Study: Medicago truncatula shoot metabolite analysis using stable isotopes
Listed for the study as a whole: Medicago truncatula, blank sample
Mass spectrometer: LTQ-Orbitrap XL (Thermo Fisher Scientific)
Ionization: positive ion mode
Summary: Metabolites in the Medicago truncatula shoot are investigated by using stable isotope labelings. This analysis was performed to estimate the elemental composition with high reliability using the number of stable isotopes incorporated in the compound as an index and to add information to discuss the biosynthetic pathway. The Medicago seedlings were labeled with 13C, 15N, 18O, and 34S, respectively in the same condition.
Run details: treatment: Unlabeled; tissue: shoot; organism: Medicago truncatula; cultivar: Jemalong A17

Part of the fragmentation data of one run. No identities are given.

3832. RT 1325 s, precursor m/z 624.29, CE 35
abundant [>50%]: 607.36
less abundant [10-50%]: 209.19; 210.29; 271.25; 440.14; 458.05; 463.29; 484.38; 589.83
low abundance [<10%]: 192.22; 272.31; 345.07; 439.28; 457.28; 475.39; 572.09; 593.13; 611.13

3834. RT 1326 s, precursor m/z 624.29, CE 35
abundant [>50%]: 439.21; 457.12
less abundant [10-50%]: 191.26; 209.18; 345.10; 421.16; 438.58; 456.43; 475.01; 571.07; 589.24
low abundance [<10%]: 227.27; 327.15; 341.06; 353.15; 363.00; 380.90; 606.29

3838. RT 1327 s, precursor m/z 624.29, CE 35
abundant [>50%]: 607.31
less abundant [10-50%]: 210.38; 440.03; 457.53; 484.30; 567.16; 581.38
low abundance [<10%]: 191.14; 209.20; 439.24; 449.07; 458.28; 463.38; 476.24; 563.32; 571.59; 579.21; 591.41

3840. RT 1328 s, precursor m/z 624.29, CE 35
abundant [>50%]: 439.25; 457.22
less abundant [10-50%]: 191.14; 209.16; 327.12; 345.19; 363.11; 421.22; 438.62; 456.49; 474.99; 571.17; 589.22; 606.35
low abundance [<10%]: 227.24; 353.25; 381.05; 395.20

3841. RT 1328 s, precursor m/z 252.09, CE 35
abundant [>50%]: 134.08; 234.07
less abundant [10-50%]: 104.08

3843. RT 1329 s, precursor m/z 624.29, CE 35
abundant [>50%]: 607.39
less abundant [10-50%]: 209.29; 210.29; 273.33; 422.39; 440.13; 456.81; 458.01; 463.27; 484.39; 563.47; 575.32; 581.29; 589.40; 593.02
low abundance [<10%]: 439.02; 572.02; 590.31

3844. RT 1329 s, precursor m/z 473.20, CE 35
abundant [>50%]: 311.26
less abundant [10-50%]: 411.27
low abundance [<10%]: 207.10; 249.22; 293.30; 413.38; 427.12; 455.27

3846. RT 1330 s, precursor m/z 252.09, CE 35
abundant [>50%]: 134.04; 234.13
less abundant [10-50%]: 235.20
low abundance [<10%]: 87.96; 104.03; 116.09; 135.12

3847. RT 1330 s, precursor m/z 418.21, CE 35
abundant [>50%]: 382.71
less abundant [10-50%]: 221.16; 337.22; 355.21; 381.70; 396.22; 400.75
low abundance [<10%]: 373.24; 374.29; 380.27; 399.74

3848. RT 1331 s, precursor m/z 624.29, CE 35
abundant [>50%]: 439.06; 457.17; 606.29
less abundant [10-50%]: 191.12; 209.13; 327.00; 345.19; 363.17; 373.24; 421.24; 456.51; 474.82; 562.28; 570.92; 580.32; 588.41; 589.33; 605.50

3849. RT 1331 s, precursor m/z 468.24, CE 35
abundant [>50%]: 289.00; 450.45
less abundant [10-50%]: 253.10; 379.31; 422.28
low abundance [<10%]: 271.10; 287.28; 433.16; 449.75

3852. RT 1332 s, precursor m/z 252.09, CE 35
abundant [>50%]: 133.99; 234.10
less abundant [10-50%]: 235.20
low abundance [<10%]: 115.98; 135.09

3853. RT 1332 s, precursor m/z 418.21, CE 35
abundant [>50%]: 382.73
less abundant [10-50%]: 221.09; 337.32; 355.24; 381.84; 400.62

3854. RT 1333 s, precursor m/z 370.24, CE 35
abundant [>50%]: 163.12

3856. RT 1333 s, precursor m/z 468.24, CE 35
abundant [>50%]: 289.10; 450.45
less abundant [10-50%]: 253.15; 287.21; 379.28; 422.26
low abundance [<10%]: 271.07; 327.32; 432.34; 433.28; 449.83; 451.25

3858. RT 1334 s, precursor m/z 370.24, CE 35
abundant [>50%]: 163.10
low abundance [<10%]: 164.09; 207.10; 351.19; 353.35

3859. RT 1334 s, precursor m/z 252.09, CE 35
abundant [>50%]: 134.01; 234.10
low abundance [<10%]: 87.97; 116.05

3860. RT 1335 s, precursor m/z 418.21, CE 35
abundant [>50%]: 382.67
less abundant [10-50%]: 221.16; 256.27; 337.34; 355.34; 381.66; 400.73
low abundance [<10%]: 255.14; 374.34

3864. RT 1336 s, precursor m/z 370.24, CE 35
abundant [>50%]: 163.13
less abundant [10-50%]: 207.10
low abundance [<10%]: 164.18; 185.13; 351.28; 353.18

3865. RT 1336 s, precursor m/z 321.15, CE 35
abundant [>50%]: 182.06
less abundant [10-50%]: 302.56; 303.23

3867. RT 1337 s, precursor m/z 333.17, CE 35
abundant [>50%]: 291.24
less abundant [10-50%]: 284.22; 302.14
low abundance [<10%]: 301.31; 316.30

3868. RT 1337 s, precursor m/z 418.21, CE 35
abundant [>50%]: 256.20; 355.14; 382.64
less abundant [10-50%]: 221.05; 255.10; 337.30; 372.10; 373.29; 374.40; 400.65
low abundance [<10%]: 359.28; 377.06; 381.79; 396.16; 399.62

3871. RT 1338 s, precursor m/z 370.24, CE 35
abundant [>50%]: 163.19
less abundant [10-50%]: 207.13; 352.15
low abundance [<10%]: 208.16; 230.93; 248.17; 308.12; 334.17; 351.42

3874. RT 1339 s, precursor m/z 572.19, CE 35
abundant [>50%]: 554.24
less abundant [10-50%]: 319.23; 337.16; 536.20
low abundance [<10%]: 301.29

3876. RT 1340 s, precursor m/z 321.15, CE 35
abundant [>50%]: 182.05
less abundant [10-50%]: 302.95
low abundance [<10%]: 302.05

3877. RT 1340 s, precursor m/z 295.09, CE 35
abundant [>50%]: 277.09
less abundant [10-50%]: 174.08; 202.07; 233.19
low abundance [<10%]: 94.06; 146.05

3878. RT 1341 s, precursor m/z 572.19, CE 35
abundant [>50%]: 554.24
less abundant [10-50%]: 319.21; 337.05
low abundance [<10%]: 301.13; 528.32; 536.31

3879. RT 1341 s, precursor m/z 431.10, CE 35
abundant [>50%]: 255.15

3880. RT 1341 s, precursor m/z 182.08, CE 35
abundant [>50%]: 164.08

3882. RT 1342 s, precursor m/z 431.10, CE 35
abundant [>50%]: 255.13
less abundant [10-50%]: 256.16

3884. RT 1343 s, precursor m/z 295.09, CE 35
abundant [>50%]: 277.07
less abundant [10-50%]: 174.12; 202.09; 233.14
low abundance [<10%]: 94.08; 103.97; 146.15

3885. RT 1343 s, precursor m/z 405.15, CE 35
abundant [>50%]: 369.94; 387.86
low abundance [<10%]: 341.23; 387.20

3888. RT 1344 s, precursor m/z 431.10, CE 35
abundant [>50%]: 255.11
less abundant [10-50%]: 256.14

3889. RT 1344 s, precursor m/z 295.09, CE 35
abundant [>50%]: 277.08
less abundant [10-50%]: 174.08; 202.03; 233.14
low abundance [<10%]: 93.98; 146.10

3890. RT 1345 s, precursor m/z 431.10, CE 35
abundant [>50%]: 256.12
less abundant [10-50%]: 255.14

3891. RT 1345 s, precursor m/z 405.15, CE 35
abundant [>50%]: 369.97
less abundant [10-50%]: 341.26; 387.34; 388.00
low abundance [<10%]: 359.08

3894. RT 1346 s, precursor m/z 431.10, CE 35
abundant [>50%]: 255.16
less abundant [10-50%]: 256.17

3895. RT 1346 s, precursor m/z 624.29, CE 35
abundant [>50%]: 439.11; 456.93; 606.18
less abundant [10-50%]: 191.23; 209.15; 345.20; 421.22; 589.42
low abundance [<10%]: 226.92; 353.28; 376.12; 380.96; 395.21; 447.52; 475.02; 578.14; 580.28; 588.81

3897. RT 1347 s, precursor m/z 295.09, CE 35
abundant [>50%]: 277.11
less abundant [10-50%]: 174.10; 201.98
low abundance [<10%]: 94.03; 233.12; 249.12

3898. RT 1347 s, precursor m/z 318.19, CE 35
abundant [>50%]: 255.11; 273.02; 300.18
less abundant [10-50%]: 178.91; 228.21; 237.12; 254.49; 258.05; 274.09; 276.31; 277.15; 286.11; 294.54; 301.14; 302.70; 303.37; 309.09; 318.46

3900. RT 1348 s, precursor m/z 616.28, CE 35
abundant [>50%]: 320.91; 338.95
less abundant [10-50%]: 295.05; 308.97; 338.26; 453.11; 470.27; 470.88
low abundance [<10%]: 259.06; 273.15; 276.98; 290.92; 302.87; 320.20; 417.01; 434.87

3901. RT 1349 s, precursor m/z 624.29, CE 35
abundant [>50%]: 209.19; 439.31; 447.37; 457.17; 606.28
less abundant [10-50%]: 191.18; 345.09; 380.81; 395.17; 421.27; 438.61; 445.29; 446.26; 448.41; 456.40; 474.75; 578.01; 589.00

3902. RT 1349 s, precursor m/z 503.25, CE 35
abundant [>50%]: 209.20; 371.13
low abundance [<10%]: 191.28; 485.18

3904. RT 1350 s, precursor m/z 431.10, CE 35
abundant [>50%]: 255.14

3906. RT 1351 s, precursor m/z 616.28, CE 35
abundant [>50%]: 320.85; 338.82
less abundant [10-50%]: 294.99; 308.94; 453.11; 470.75
low abundance [<10%]: 258.95; 272.95; 276.89; 291.05; 302.96; 339.87; 434.99; 452.50; 469.93

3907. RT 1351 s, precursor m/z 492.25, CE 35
abundant [>50%]: 209.22; 457.17
less abundant [10-50%]: 173.18; 191.19; 227.11; 439.22; 456.43; 474.39; 475.18
low abundance [<10%]: 175.24; 231.04; 353.34; 421.36; 429.27; 430.27; 438.60; 447.10; 473.41

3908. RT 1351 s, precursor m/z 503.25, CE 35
abundant [>50%]: 209.11; 371.05
less abundant [10-50%]: 191.10
low abundance [<10%]: 323.11; 340.96; 370.36; 485.20

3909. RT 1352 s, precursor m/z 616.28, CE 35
abundant [>50%]: 321.07; 338.91; 340.04; 471.77
less abundant [10-50%]: 258.89; 295.04; 296.08; 308.92; 310.11; 320.38; 322.11; 453.12; 453.97; 470.63; 599.27
low abundance [<10%]: 273.02; 276.85; 573.56

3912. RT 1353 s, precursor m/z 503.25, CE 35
abundant [>50%]: 209.02; 370.94
less abundant [10-50%]: 191.12; 323.13
low abundance [<10%]: 341.07; 353.00; 485.09

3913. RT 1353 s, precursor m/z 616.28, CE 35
abundant [>50%]: 321.00; 338.84; 470.73
less abundant [10-50%]: 294.93; 309.14; 453.02
low abundance [<10%]: 259.10; 272.93; 277.03; 291.09; 303.05; 308.51; 320.08; 417.02; 435.01; 452.38; 580.57; 598.36

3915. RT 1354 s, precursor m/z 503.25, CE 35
abundant [>50%]: 209.10; 371.04; 372.13; 485.36; 486.30
less abundant [10-50%]: 191.11; 210.23; 311.26; 323.15; 324.26; 458.34; 459.34; 460.33; 467.38; 472.31; 487.60
low abundance [<10%]: 312.34; 342.11

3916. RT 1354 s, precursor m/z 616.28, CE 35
abundant [>50%]: 320.89; 321.94; 339.01; 340.01; 471.78
less abundant [10-50%]: 259.06; 294.95; 296.05; 309.00; 338.30; 435.26; 452.80; 453.87; 455.16; 470.68; 573.34; 599.20
low abundance [<10%]: 572.05

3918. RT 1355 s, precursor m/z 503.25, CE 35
abundant [>50%]: 209.02; 370.85
less abundant [10-50%]: 191.13
low abundance [<10%]: 322.78; 323.38; 341.14; 484.93

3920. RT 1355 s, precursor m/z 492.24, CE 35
abundant [>50%]: 209.09; 429.28; 430.27; 457.08
less abundant [10-50%]: 173.25; 191.21; 227.03; 347.38; 353.21; 421.24; 439.04; 456.44; 474.28; 475.01
low abundance [<10%]: 348.36; 431.38; 432.26; 473.09

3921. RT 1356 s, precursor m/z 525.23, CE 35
abundant [>50%]: 333.16; 335.17; 393.31
less abundant [10-50%]: 275.15
low abundance [<10%]: 317.24; 394.36

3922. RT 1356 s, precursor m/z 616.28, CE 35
abundant [>50%]: 321.00; 338.91
less abundant [10-50%]: 295.03; 309.09; 453.08; 470.89; 598.34
low abundance [<10%]: 258.99; 272.57; 273.20; 277.07; 290.97; 303.04; 320.11; 417.06; 434.89; 470.10; 556.29

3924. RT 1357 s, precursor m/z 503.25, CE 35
abundant [>50%]: 209.02; 371.03
less abundant [10-50%]: 191.12; 370.32
low abundance [<10%]: 323.25; 340.94; 353.03; 485.22

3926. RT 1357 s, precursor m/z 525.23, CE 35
abundant [>50%]: 335.15; 393.27
less abundant [10-50%]: 275.24; 333.23
low abundance [<10%]: 317.21; 394.37

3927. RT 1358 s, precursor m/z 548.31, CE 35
abundant [>50%]: 502.95
less abundant [10-50%]: 370.87
low abundance [<10%]: 209.08

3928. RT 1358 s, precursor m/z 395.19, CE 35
abundant [>50%]: 377.06
less abundant [10-50%]: 147.02; 231.07; 248.97; 358.96; 376.41
low abundance [<10%]: 129.03; 341.01; 349.29

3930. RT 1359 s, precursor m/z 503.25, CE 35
abundant [>50%]: 209.08; 371.10
less abundant [10-50%]: 191.14; 340.91; 370.49
low abundance [<10%]: 323.14; 352.92; 485.02

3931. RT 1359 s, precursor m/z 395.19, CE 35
abundant [>50%]: 377.09
less abundant [10-50%]: 147.01; 231.01; 248.98; 359.07; 376.45
low abundance [<10%]: 127.08; 129.02; 340.96

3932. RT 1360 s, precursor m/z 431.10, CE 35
abundant [>50%]: 255.18

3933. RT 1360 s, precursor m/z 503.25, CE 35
abundant [>50%]: 208.97; 210.13; 370.90; 372.02; 485.48; 486.29
less abundant [10-50%]: 191.19; 192.21; 324.26; 341.46; 342.24; 433.01; 458.83; 459.46; 460.42; 472.19; 476.14; 487.08

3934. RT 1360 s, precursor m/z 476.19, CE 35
abundant [>50%]: 314.27
low abundance [<10%]: 458.22

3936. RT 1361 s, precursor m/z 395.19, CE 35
abundant [>50%]: 377.05
less abundant [10-50%]: 146.92; 231.07; 248.96; 359.09; 376.41
low abundance [<10%]: 127.03; 129.03; 333.12; 341.03; 358.48

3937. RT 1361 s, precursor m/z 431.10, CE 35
abundant [>50%]: 255.19

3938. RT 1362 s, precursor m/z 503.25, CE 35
abundant [>50%]: 209.00; 371.09
less abundant [10-50%]: 191.12; 323.25; 370.44; 485.21
low abundance [<10%]: 311.32; 341.11; 352.80

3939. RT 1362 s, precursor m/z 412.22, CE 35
abundant [>50%]: 395.05
less abundant [10-50%]: 367.09; 394.42
low abundance [<10%]: 249.02; 376.64; 377.30; 393.46; 396.15

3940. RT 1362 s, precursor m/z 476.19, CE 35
abundant [>50%]: 314.22
low abundance [<10%]: 458.30

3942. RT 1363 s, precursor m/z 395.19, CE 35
abundant [>50%]: 377.04
less abundant [10-50%]: 231.01; 249.03; 359.00; 376.31
low abundance [<10%]: 127.07; 129.09; 146.95; 333.16; 341.25

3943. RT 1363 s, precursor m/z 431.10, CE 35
abundant [>50%]: 255.13

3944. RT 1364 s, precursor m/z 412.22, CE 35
abundant [>50%]: 395.12
less abundant [10-50%]: 249.20; 367.08; 376.85; 394.41
low abundance [<10%]: 393.39

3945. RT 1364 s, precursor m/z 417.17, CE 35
abundant [>50%]: 373.31
low abundance [<10%]: 227.11; 331.31
